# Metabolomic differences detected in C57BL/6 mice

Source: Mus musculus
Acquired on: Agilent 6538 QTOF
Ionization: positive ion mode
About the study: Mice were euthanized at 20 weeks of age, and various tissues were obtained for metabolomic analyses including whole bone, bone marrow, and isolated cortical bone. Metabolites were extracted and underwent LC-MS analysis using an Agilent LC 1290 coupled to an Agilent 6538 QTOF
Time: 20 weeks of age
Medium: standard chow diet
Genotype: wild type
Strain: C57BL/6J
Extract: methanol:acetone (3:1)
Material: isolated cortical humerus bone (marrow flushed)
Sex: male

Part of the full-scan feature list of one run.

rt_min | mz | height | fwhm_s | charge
7.97 | 296.948 | 1.3e3 | 16 | -
7.97 | 308.841 | 1.3e3 | 35 | -
7.99 | 226.152 | 2.1e3 | 45 | -
7.99 | 323.971 | 1.6e3 | 18 | -
7.99 | 166.914 | 1.4e3 | 25 | -
8.02 | 120.933 | 9.0e3 | 27 | -
8.02 | 114.955 | 6.3e3 | 95 | -
8.02 | 254.965 | 3.2e3 | 25 | -
8.02 | 338.919 | 2.5e3 | 22 | -
8.02 | 111.073 | 2.1e3 | 30 | -
8.02 | 322.946 | 2.0e3 | 33 | -
8.02 | 126.097 | 1.9e3 | 11 | -
8.02 | 208.986 | 1.4e3 | 22 | -
8.04 | 166.128 | 3.1e3 | 10 | -
8.04 | 134.896 | 1.2e3 | 12 | -
8.06 | 245.013 | 6.2e3 | 25 | -
8.06 | 223.030 | 4.4e3 | 23 | -
8.06 | 496.943 | 1.5e3 | 7 | -
8.06 | 220.984 | 1.3e3 | 26 | -
8.06 | 298.875 | 1.2e3 | 29 | -
8.08 | 295.188 | 1.7e3 | 25 | -
8.08 | 213.886 | 1.4e3 | 10 | -
8.08 | 260.981 | 1.3e3 | 18 | -
8.08 | 149.935 | 1.3e3 | 7 | -
8.11 | 198.125 | 1.7e3 | 33 | -
8.11 | 736.406 | 1.6e3 | 8 | -
8.11 | 499.272 | 1.5e3 | 8 | -
8.15 | 161.977 | 1.7e3 | 50 | -
8.15 | 132.099 | 1.5e3 | 44 | -
8.15 | 151.126 | 1.5e3 | 26 | -
8.15 | 334.847 | 1.4e3 | 22 | -
8.20 | 231.905 | 4.9e3 | 94 | -
8.20 | 217.103 | 4.2e3 | 35 | -
8.22 | 532.170 | 1.7e3 | 11 | 1
8.22 | 132.075 | 1.3e3 | 11 | -
8.24 | 110.941 | 4.8e3 | 199 | -
8.24 | 513.279 | 3.7e3 | 10 | 3
8.24 | 126.097 | 1.8e3 | 26 | -
8.24 | 292.875 | 1.4e3 | 10 | -
8.24 | 129.933 | 1.3e3 | 49 | -
8.27 | 220.860 | 2.2e3 | 22 | -
8.27 | 511.625 | 1.9e3 | 5 | -
8.27 | 758.416 | 1.7e3 | 8 | -
8.27 | 305.148 | 1.7e3 | 14 | -
8.27 | 106.062 | 1.4e3 | 27 | -
8.31 | 166.128 | 3.1e3 | 30 | -
8.31 | 158.946 | 1.9e3 | 7 | -
8.33 | 193.159 | 1.5e3 | 16 | -
8.33 | 134.891 | 1.4e3 | 29 | -
8.33 | 168.106 | 1.3e3 | 8 | -
8.36 | 213.881 | 1.5e3 | 31 | -
8.36 | 282.902 | 1.4e3 | 12 | -
8.36 | 186.898 | 1.4e3 | 53 | -
8.36 | 179.904 | 1.3e3 | 30 | -
8.36 | 161.106 | 1.2e3 | 15 | -
8.38 | 144.923 | 2.3e3 | 7 | -
8.38 | 453.157 | 2.0e3 | 8 | -
8.40 | 118.907 | 5.1e3 | 7 | -
8.40 | 149.935 | 1.9e3 | 35 | -
8.40 | 241.877 | 1.7e3 | 19 | -
8.43 | 107.947 | 7.8e3 | 136 | -
8.43 | 526.633 | 1.8e3 | 4 | -
8.45 | 527.951 | 4.4e3 | 8 | 3
8.45 | 217.097 | 4.1e3 | 15 | -
8.47 | 116.947 | 2.5e3 | 56 | -
8.47 | 161.977 | 1.9e3 | 20 | -
8.47 | 453.164 | 1.8e3 | 10 | -
8.49 | 123.962 | 6.0e3 | 42 | -
8.49 | 128.960 | 3.0e3 | 34 | -
8.49 | 116.102 | 1.4e3 | 34 | -
8.52 | 108.957 | 5.9e3 | 207 | -
8.52 | 120.964 | 5.7e3 | 29 | -
8.54 | 437.183 | 1.9e3 | 25 | -
8.56 | 161.101 | 1.3e3 | 8 | -
8.58 | 139.100 | 3.3e3 | 12 | -
8.61 | 542.627 | 5.9e3 | 7 | 3
8.61 | 305.154 | 2.3e3 | 136 | -
8.61 | 540.975 | 1.7e3 | 5 | -
8.61 | 241.882 | 1.4e3 | 30 | -
8.63 | 265.881 | 1.3e3 | 42 | -
8.65 | 259.898 | 1.2e3 | 20 | -
8.68 | 217.103 | 3.3e3 | 20 | -
8.68 | 220.854 | 1.9e3 | 8 | -
8.70 | 118.919 | 7.2e3 | 381 | -
8.70 | 167.152 | 1.5e3 | 49 | -
8.70 | 138.965 | 1.3e3 | 15 | -
8.70 | 298.869 | 1.2e3 | 12 | -
8.70 | 158.070 | 1.2e3 | 10 | -
8.74 | 137.102 | 5.5e3 | 14 | -
8.74 | 200.852 | 1.5e3 | 16 | -
8.74 | 213.886 | 1.5e3 | 23 | -
8.77 | 126.089 | 1.6e3 | 10 | -
8.77 | 555.650 | 1.5e3 | 7 | 3
8.77 | 198.121 | 1.5e3 | 20 | -
8.77 | 222.854 | 1.4e3 | 23 | -
8.77 | 117.957 | 1.4e3 | 23 | -
8.77 | 238.992 | 1.3e3 | 15 | -
8.79 | 557.299 | 5.5e3 | 7 | 3
8.79 | 194.932 | 1.6e3 | 109 | -
8.81 | 172.856 | 2.7e3 | 59 | -
8.81 | 166.133 | 2.1e3 | 10 | -
8.81 | 349.176 | 1.3e3 | 33 | -
8.83 | 201.883 | 3.9e3 | 76 | -
8.86 | 197.886 | 1.8e3 | 18 | -
8.88 | 120.964 | 5.6e3 | 74 | -
8.88 | 217.097 | 4.1e3 | 12 | -
8.88 | 278.892 | 1.3e3 | 23 | -
8.90 | 402.829 | 1.3e3 | 15 | -
8.90 | 198.125 | 1.2e3 | 8 | -
8.92 | 130.155 | 2.2e3 | 27 | -
8.95 | 161.977 | 1.9e3 | 38 | -
8.95 | 570.654 | 1.5e3 | 8 | -
8.97 | 137.106 | 5.9e3 | 42 | -
8.97 | 571.976 | 4.4e3 | 7 | 3
8.97 | 305.148 | 2.3e3 | 26 | -
8.97 | 198.121 | 1.3e3 | 15 | -
8.97 | 161.106 | 1.2e3 | 29 | -
8.99 | 116.102 | 1.7e3 | 10 | -
9.04 | 130.998 | 1.3e3 | 10 | -
9.06 | 158.959 | 1.7e3 | 25 | -
9.08 | 111.940 | 5.3e3 | 86 | -
9.08 | 213.886 | 1.9e3 | 52 | -
9.13 | 586.649 | 3.6e3 | 5 | 3
9.13 | 104.954 | 2.0e3 | 38 | -
9.13 | 226.152 | 1.8e3 | 40 | -
9.17 | 170.087 | 1.2e3 | 16 | -
9.20 | 261.128 | 5.0e3 | 346 | -
9.20 | 107.070 | 1.4e3 | 34 | -
9.24 | 258.107 | 6.9e3 | 11 | -
9.24 | 184.070 | 1.5e3 | 16 | -
9.24 | 175.915 | 1.3e3 | 22 | -
9.24 | 191.856 | 1.2e3 | 52 | -
9.27 | 280.084 | 4.9e3 | 11 | -
9.27 | 600.008 | 1.4e3 | 5 | -
9.27 | 133.072 | 1.4e3 | 10 | -
9.29 | 601.662 | 3.5e3 | 8 | -
9.29 | 116.951 | 1.5e3 | 10 | -
9.29 | 221.015 | 1.5e3 | 11 | -
9.29 | 164.871 | 1.3e3 | 10 | -
9.31 | 107.947 | 5.2e3 | 10 | -
9.31 | 135.923 | 1.6e3 | 20 | -
9.31 | 259.108 | 1.5e3 | 16 | -
9.31 | 157.891 | 1.2e3 | 31 | -
9.33 | 107.965 | 5.7e3 | 12 | -
9.38 | 137.102 | 4.1e3 | 19 | -
9.38 | 139.104 | 2.3e3 | 12 | -
9.38 | 172.861 | 1.7e3 | 20 | -
9.38 | 126.089 | 1.6e3 | 97 | -
9.38 | 116.947 | 1.5e3 | 11 | -
9.38 | 198.125 | 1.5e3 | 34 | -
9.40 | 217.097 | 3.3e3 | 19 | -
9.40 | 166.128 | 2.4e3 | 42 | -
9.40 | 197.891 | 2.0e3 | 37 | -
9.40 | 134.887 | 1.3e3 | 15 | -
9.42 | 102.123 | 2.8e3 | 15 | -
9.45 | 616.001 | 3.5e3 | 5 | 3
9.45 | 241.877 | 2.0e3 | 19 | -
9.45 | 130.998 | 1.4e3 | 23 | -
9.47 | 179.904 | 1.6e3 | 20 | -
9.52 | 144.923 | 1.2e3 | 16 | -
9.54 | 353.263 | 1.7e3 | 52 | -
9.54 | 151.126 | 1.2e3 | 19 | -
9.58 | 437.190 | 2.0e3 | 23 | -
9.58 | 172.089 | 1.2e3 | 23 | -
9.65 | 116.947 | 1.7e3 | 8 | -
9.65 | 301.134 | 1.6e3 | 33 | -
9.67 | 166.128 | 2.5e3 | 71 | -
9.70 | 102.127 | 2.5e3 | 5 | -
9.72 | 158.959 | 1.6e3 | 11 | -
9.74 | 645.354 | 1.7e3 | 8 | -
9.74 | 297.164 | 1.2e3 | 30 | -
9.76 | 128.960 | 1.5e3 | 8 | -
9.79 | 123.962 | 5.0e3 | 31 | -
9.79 | 126.961 | 3.8e3 | 48 | -
9.81 | 115.956 | 3.9e3 | 15 | -
9.81 | 437.190 | 1.7e3 | 22 | -
9.83 | 139.104 | 2.1e3 | 15 | -
9.83 | 285.276 | 1.9e3 | 46 | -
9.86 | 134.887 | 1.3e3 | 8 | -
9.88 | 143.991 | 2.6e3 | 20 | -
9.88 | 172.856 | 2.1e3 | 31 | -
9.88 | 660.032 | 1.3e3 | 5 | 3
9.90 | 158.959 | 1.6e3 | 11 | -
9.97 | 217.097 | 3.9e3 | 25 | -
9.97 | 178.884 | 1.2e3 | 27 | -
9.99 | 324.886 | 1.2e3 | 38 | -
10.01 | 213.881 | 1.8e3 | 45 | -
10.01 | 301.134 | 1.7e3 | 14 | -
10.04 | 511.775 | 2.5e3 | 5 | -
10.04 | 285.271 | 2.0e3 | 14 | 1
10.04 | 674.703 | 1.7e3 | 10 | -
10.04 | 197.886 | 1.5e3 | 14 | -
10.04 | 453.157 | 1.2e3 | 11 | -
10.06 | 116.947 | 1.3e3 | 25 | -
10.08 | 104.954 | 1.7e3 | 8 | -
10.13 | 116.106 | 1.2e3 | 8 | -
10.15 | 164.925 | 1.3e3 | 97 | -
10.17 | 689.380 | 1.5e3 | 10 | -
10.20 | 102.127 | 3.1e3 | 35 | -
10.20 | 241.877 | 1.9e3 | 49 | -
